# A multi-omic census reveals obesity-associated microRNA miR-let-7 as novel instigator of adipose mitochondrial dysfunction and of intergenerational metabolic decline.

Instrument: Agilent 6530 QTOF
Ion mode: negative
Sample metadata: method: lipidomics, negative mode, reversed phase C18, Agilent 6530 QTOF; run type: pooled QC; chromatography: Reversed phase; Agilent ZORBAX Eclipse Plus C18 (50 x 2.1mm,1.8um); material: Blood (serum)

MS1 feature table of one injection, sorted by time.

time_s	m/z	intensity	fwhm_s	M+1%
516	219.006	1.5e3	13	-
516	447.025	1.2e3	4	-
516	217.122	2.7e3	11	-
516	446.203	2.3e3	114	-
516	101.003	2.3e3	18	-
516	449.000	1.8e3	61	-
516	366.994	1.4e3	4	-
516	146.971	1.2e3	31	-
517	628.018	1.4e3	3	-
517	983.006	1.4e3	19	-
517	325.185	1.1e3	19	-
517	223.140	2.5e3	16	-
517	447.034	1.3e3	12	-
518	202.987	1.2e3	79	-
518	341.111	2.1e3	179	-
518	234.977	1.3e3	14	-
519	449.005	1.8e3	4	-
519	269.247	1.3e3	18	-
519	197.050	2.1e3	23	-
519	423.133	1.2e3	16	-
520	723.666	1.4e3	2	-
520	1040.804	1.2e3	7	-
520	195.082	1.1e3	5	-
521	764.638	1.4e3	9	56
521	155.029	1.3e3	11	-
521	686.620	2.1e3	6	58
521	253.036	1.4e3	8	-
522	713.643	1.5e3	7	52
522	526.989	1.5e3	72	-
522	781.710	1.3e3	9	-
522	1016.810	1.2e3	12	-
522	756.678	1.2e3	7	-
522	528.446	1.1e3	5	-
522	730.644	1.6e3	10	40
523	269.090	1.8e3	34	-
523	365.032	1.5e3	9	-
523	299.147	1.2e3	4	-
523	284.990	1.2e3	8	-
523	694.666	2.5e3	11	56
524	754.692	3.2e3	9	56
